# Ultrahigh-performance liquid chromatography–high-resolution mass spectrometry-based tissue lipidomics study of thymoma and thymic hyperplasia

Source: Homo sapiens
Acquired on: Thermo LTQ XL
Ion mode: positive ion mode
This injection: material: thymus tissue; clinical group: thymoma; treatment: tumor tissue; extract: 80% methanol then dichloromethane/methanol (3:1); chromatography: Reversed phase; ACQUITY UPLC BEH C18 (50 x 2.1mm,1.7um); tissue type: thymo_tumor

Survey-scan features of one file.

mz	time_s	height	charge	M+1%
1156.821	333	8.8e3	-	-
429.277	333	8.5e3	-	-
806.322	333	8.2e3	3	194
827.552	333	8.0e3	-	-
806.267	333	7.4e3	2	114
806.836	333	7.2e3	-	-
875.542	334	3.3e4	2	116
283.018	334	3.0e4	-	-
196.832	334	2.2e4	-	-
807.640	334	1.8e4	-	-
422.760	334	1.2e4	-	-
198.713	334	1.0e4	-	-
807.681	334	9.2e3	-	-
807.471	334	8.6e3	-	-
896.030	334	8.4e3	-	-
1010.506	334	7.9e3	-	-
385.349	334	7.3e3	-	-
806.528	335	6.3e4	1	53
806.622	335	4.9e4	-	-
806.484	335	2.3e4	1	65
584.558	335	1.9e4	1	49
962.527	335	1.9e4	1	65
806.688	335	1.9e4	1	41
283.741	335	1.6e4	-	-
807.499	335	1.5e4	-	-
806.439	335	1.5e4	1	55
756.513	335	1.5e4	-	-
756.600	335	1.3e4	-	-
816.539	335	1.2e4	-	-
198.717	335	1.2e4	-	-
1193.807	335	9.9e3	2	137
806.385	335	9.5e3	3	125
872.519	335	9.4e3	-	-
794.858	335	9.2e3	-	-
806.790	335	8.2e3	-	-
1167.807	335	7.3e3	2	156
952.524	335	7.3e3	2	71
178.037	335	7.3e3	-	-
1192.817	336	2.0e4	2	77
312.016	336	1.3e4	-	-
849.039	336	1.2e4	2	72
778.533	336	1.2e4	-	-
823.527	336	1.1e4	-	-
806.774	336	8.7e3	-	-
818.565	336	8.0e3	1	63
102.091	337	4.3e4	-	-
738.505	337	4.0e4	1	50
806.464	337	1.5e4	-	-
378.999	337	1.0e4	-	-
756.475	337	9.5e3	-	-
816.586	337	9.3e3	-	-
492.750	337	9.1e3	-	-
912.513	337	8.9e3	-	-
837.524	337	8.4e3	2	85
356.939	337	8.1e3	-	-
783.560	338	3.5e4	-	-
756.583	338	3.2e4	1	43
807.605	338	3.2e4	1	33
756.530	338	2.9e4	-	-
122.125	338	7.6e3	-	-
198.721	339	1.2e4	-	-
132.101	340	6.6e4	-	-
802.532	340	8.1e3	1	55
794.866	340	7.7e3	-	-
784.583	341	2.9e4	1	48
757.535	341	1.9e4	1	25
780.598	341	1.6e4	-	-
781.521	341	1.1e4	-	-
114.091	341	8.6e3	-	-
113.107	342	8.4e4	-	-
118.086	342	8.3e4	-	-
174.160	342	7.1e4	-	-
145.169	342	6.4e4	-	-
111.091	342	6.2e4	-	-
460.267	342	7.6e3	-	-
760.565	342	7.2e3	-	-
324.216	343	2.6e4	-	-
139.122	343	1.9e4	-	-
116.106	343	1.7e4	-	-
104.106	343	1.7e4	-	-
544.455	343	1.7e4	-	-
516.424	343	1.6e4	-	-
184.180	343	1.1e4	-	-
115.122	344	6.3e4	-	-
436.341	344	5.0e4	1	19
692.520	344	3.8e4	1	37
116.143	344	3.4e4	-	-
143.154	344	1.0e4	-	-
157.133	344	9.5e3	-	-
221.059	344	8.7e3	-	-
185.164	344	7.3e3	-	-
117.138	345	2.3e4	-	-
130.158	345	1.4e4	-	-
196.826	347	1.3e4	-	-
816.571	348	3.1e4	1	44
168.123	348	1.0e4	-	-
721.584	348	4.4e4	1	43
783.617	348	2.8e4	1	24
840.571	349	2.5e4	1	49
898.534	349	2.0e4	1	40
195.644	349	1.9e4	2	18
100.399	349	1.3e4	-	-
782.822	349	7.5e3	-	-
100.288	350	3.9e4	-	-
783.496	350	1.5e4	-	-
814.533	350	1.1e4	1	63
782.367	350	9.1e3	3	95
195.895	350	8.9e3	-	-
782.312	350	8.8e3	3	218
783.652	350	8.8e3	1	45
930.603	350	7.7e3	1	70
369.350	351	4.9e4	1	19
782.505	351	3.3e4	1	56
804.548	351	2.7e4	1	50
782.449	351	1.8e4	1	46
782.457	351	1.5e4	-	-
764.554	351	9.4e3	-	-
783.699	351	8.9e3	-	-
782.545	352	7.2e4	1	48
810.597	352	2.6e4	1	56
782.490	352	1.7e4	-	-
832.559	352	1.3e4	-	-
716.575	352	8.3e3	-	-
882.596	353	3.6e4	1	56
816.587	353	2.0e4	-	-
196.826	353	1.6e4	-	-
782.440	353	9.4e3	1	48
782.399	354	8.1e3	-	-
664.525	354	7.8e3	1	62
714.504	355	2.7e4	1	48
719.539	355	2.6e4	-	-
715.573	355	1.9e4	-	-
703.573	355	1.9e4	1	36
784.514	355	8.6e3	1	53
832.540	356	1.1e4	1	53
832.619	356	9.7e3	1	50
832.635	356	7.6e3	1	48
790.534	357	3.1e4	1	45
624.414	358	8.8e3	-	-
141.138	358	7.4e3	-	-
652.446	359	2.2e4	1	40
195.122	359	1.0e4	-	-
784.506	359	8.6e3	1	47
566.548	359	7.9e3	-	-
860.603	359	7.8e3	-	-
852.557	361	6.3e4	1	46
429.404	362	6.5e4	1	18
718.536	362	6.4e4	-	-
738.505	362	3.3e4	1	39
274.274	362	2.3e4	-	-
810.524	362	1.6e4	1	45
788.540	362	8.6e3	1	43
740.556	363	2.0e4	1	43
125.107	363	1.7e4	-	-
141.113	363	7.3e3	-	-
928.586	364	1.7e4	1	56
100.111	364	1.2e4	-	-
530.345	364	1.1e4	-	-
540.156	364	8.1e3	-	-
113.107	365	7.6e4	-	-
660.637	365	1.2e4	-	-
878.573	366	9.3e4	1	44
115.122	366	4.6e4	1	5
171.149	366	3.1e4	-	-
814.554	366	7.4e3	1	44
196.829	367	8.7e3	-	-
631.494	368	3.4e4	1	28
772.525	368	1.9e4	1	49
283.299	369	7.2e4	-	-
241.252	369	5.8e4	1	9
756.580	369	2.3e4	-	-
757.536	369	1.2e4	-	-
586.436	369	1.2e4	1	37
196.831	370	1.0e4	-	-
756.487	370	9.4e3	1	39
756.616	370	8.3e3	1	46
429.372	371	4.8e4	-	-
790.572	371	2.2e4	1	44
842.587	371	1.5e4	-	-
756.522	371	1.4e4	-	-
760.510	371	1.1e4	-	-
808.506	371	1.1e4	-	-
756.591	372	1.2e4	1	51
284.302	372	8.2e3	-	-
266.284	373	6.5e4	1	13
809.613	373	1.3e4	-	-
809.546	373	8.0e3	1	36
309.315	374	1.9e4	1	17
572.486	374	1.5e4	1	37
196.827	374	1.1e4	-	-
132.101	375	7.1e4	1	2
806.507	375	1.1e4	1	59
830.564	375	9.9e3	1	47
545.458	375	8.2e3	-	-
807.639	375	7.5e3	-	-
202.148	375	7.5e3	-	-
807.604	376	1.5e4	-	-
807.535	376	1.4e4	1	76
828.547	376	1.3e4	-	-
922.534	376	1.1e4	1	59
201.645	376	9.4e3	-	-
808.473	376	7.3e3	1	40
764.557	377	2.9e4	1	50
812.592	377	7.7e3	-	-
820.580	378	8.8e3	1	65
790.537	379	5.1e4	1	42
806.529	379	2.4e4	-	-
829.550	379	1.0e4	-	-
806.663	379	8.3e3	1	59
102.091	382	3.9e4	-	-
1024.674	383	6.3e4	1	56
576.548	383	6.0e4	1	35
823.507	383	2.2e4	1	52
522.594	383	7.5e3	-	-
884.612	385	2.2e4	1	51
139.122	385	1.8e4	-	-
1041.701	385	1.3e4	1	52
691.572	385	9.9e3	1	44
1135.704	385	7.6e3	1	46
878.573	386	8.1e4	1	39
842.602	386	8.3e3	-	-
157.133	386	7.3e3	-	-
530.345	387	1.2e4	-	-
818.602	388	1.2e4	-	-
555.544	389	3.7e4	1	26
904.586	390	1.9e4	1	53
196.823	390	1.0e4	-	-
602.563	391	1.2e4	-	-
773.536	392	6.6e4	1	41
703.480	392	2.2e4	-	-
703.464	392	1.3e4	-	-
907.514	392	9.0e3	1	62
816.586	393	1.2e4	1	61
750.561	393	8.4e3	1	39
766.572	394	8.0e4	-	-
703.305	394	1.2e4	-	-
184.073	394	8.0e3	-	-
146.165	394	7.8e3	-	-
725.553	395	6.0e4	-	-
704.538	395	4.9e4	1	17
703.767	395	1.6e4	1	39
704.523	396	3.0e4	1	25
1066.832	396	1.5e4	2	185
1066.849	396	1.4e4	-	-
703.890	396	1.1e4	2	72
703.347	396	9.6e3	2	120
703.253	396	9.5e3	-	-
703.905	396	9.3e3	2	88
703.312	396	9.1e3	2	103
704.720	396	8.9e3	-	-
703.270	396	8.3e3	1	71
156.352	396	8.0e3	-	-
703.876	396	7.9e3	2	97
703.952	396	7.2e3	-	-
767.575	397	3.2e4	1	30
176.021	397	1.6e4	-	-
703.812	397	1.3e4	2	72
703.847	397	1.3e4	2	50
704.426	397	1.1e4	1	54
705.747	397	1.1e4	1	54
703.913	397	1.0e4	2	89
703.241	397	9.1e3	-	-
704.122	397	7.7e3	3	199
704.607	398	8.7e4	1	21
704.546	398	5.9e4	-	-
715.549	398	4.1e4	2	73
726.556	398	2.2e4	1	24
1067.835	398	2.0e4	1	25
704.642	398	1.8e4	1	40
704.709	398	1.2e4	1	35
703.325	398	1.0e4	2	95
703.897	398	9.0e3	3	71
704.018	398	8.6e3	3	78
703.292	398	8.2e3	-	-
704.002	398	7.7e3	-	-
703.261	398	7.4e3	1	70
704.598	399	7.8e4	1	23
703.665	399	4.0e4	1	50
703.493	399	4.0e4	1	44
703.477	399	3.8e4	1	51
703.674	399	2.7e4	-	-
156.240	399	1.1e4	-	-
703.882	399	1.0e4	2	131
703.277	399	9.3e3	2	131
703.211	399	7.4e3	-	-
703.642	400	4.5e4	1	44
703.501	400	3.9e4	1	45
703.460	400	2.5e4	1	41
703.720	400	2.1e4	-	-
196.827	400	1.8e4	-	-
703.318	400	8.8e3	2	106
706.481	400	8.2e3	-	-
703.632	400	5.8e4	1	44
703.512	400	5.5e4	1	43
175.896	400	3.1e4	-	-
776.577	400	2.7e4	1	43
703.690	400	2.4e4	-	-
703.700	400	2.4e4	-	-
703.411	400	2.2e4	3	69
685.564	400	1.4e4	1	56
176.146	400	1.3e4	-	-
429.205	400	1.1e4	-	-
965.707	400	7.9e3	-	-
705.361	400	7.5e3	-	-
703.150	400	7.4e3	-	-
703.958	400	7.3e3	2	138
703.654	401	4.1e4	1	48
707.580	401	1.9e4	-	-
703.402	401	1.8e4	3	127
705.617	401	1.3e4	-	-
705.550	401	1.2e4	-	-
703.362	401	1.1e4	2	84
786.524	401	9.0e3	1	63
704.365	401	7.7e3	-	-
754.535	402	9.5e3	-	-
748.526	403	4.9e4	1	52
703.502	403	3.1e4	-	-
755.051	403	1.7e4	2	100
185.376	403	1.6e4	-	-
185.492	403	8.1e3	-	-
185.512	403	7.4e3	-	-
862.621	404	5.9e4	1	56
429.197	404	1.2e4	-	-
732.501	404	1.1e4	-	-
703.518	405	2.6e4	-	-
782.268	405	1.9e4	-	-
783.644	406	6.5e4	-	-
782.709	406	4.3e4	-	-
818.601	406	4.2e4	-	-
782.449	406	3.8e4	1	49
732.519	406	2.2e4	-	-
783.425	406	1.8e4	3	114
732.617	406	1.7e4	-	-
732.493	406	1.6e4	-	-
797.585	406	1.1e4	-	-
766.522	406	1.1e4	-	-
769.593	406	1.0e4	-	-
782.032	406	8.9e3	-	-
782.001	406	7.9e3	-	-
782.668	407	7.0e4	1	62
782.700	407	4.2e4	1	73
783.653	407	3.3e4	-	-
782.808	407	2.7e4	-	-
782.248	407	2.5e4	2	139
782.310	407	2.3e4	2	107
782.883	407	2.2e4	2	95
786.591	407	2.2e4	-	-
785.116	407	1.8e4	1	52
782.994	407	1.6e4	1	77
783.373	407	1.6e4	3	152
782.964	407	1.5e4	-	-
783.100	407	1.3e4	3	222
782.120	407	1.2e4	-	-
783.914	407	1.0e4	-	-
785.033	407	1.0e4	-	-
784.376	407	1.0e4	-	-
782.087	407	1.0e4	-	-
783.015	407	1.0e4	3	125
784.017	407	9.9e3	-	-
820.609	407	8.9e3	-	-
804.547	408	3.9e4	1	50
783.458	408	3.9e4	-	-
195.770	408	3.3e4	-	-
782.891	408	2.5e4	2	55
782.329	408	2.4e4	-	-
783.814	408	2.2e4	-	-
783.858	408	1.8e4	1	61
782.143	408	1.8e4	-	-
721.584	408	1.5e4	-	-
782.166	408	1.5e4	-	-
782.237	408	1.4e4	-	-
784.835	408	1.4e4	1	64
783.028	408	1.2e4	3	101
782.043	408	1.2e4	-	-
784.007	408	1.1e4	-	-
189.238	408	1.0e4	-	-
1146.334	408	7.7e3	-	-
782.012	408	7.7e3	-	-
173.907	409	6.6e4	-	-
195.645	409	6.4e4	-	-
173.795	409	5.6e4	-	-
783.669	409	3.7e4	1	39
783.487	409	3.7e4	-	-
782.791	409	3.3e4	1	56
198.720	409	3.0e4	-	-
195.895	409	2.8e4	-	-
722.510	409	2.6e4	1	58
898.534	409	2.5e4	1	50
794.864	409	2.1e4	-	-
782.278	409	2.1e4	2	101
783.844	409	1.8e4	-	-
782.924	409	1.6e4	2	152
783.006	409	1.5e4	3	99
782.945	409	1.4e4	3	79
782.955	409	1.4e4	3	79
785.436	409	1.4e4	-	-
174.017	409	1.3e4	-	-
782.153	409	1.3e4	1	68
782.096	409	1.3e4	-	-
785.456	409	1.1e4	-	-
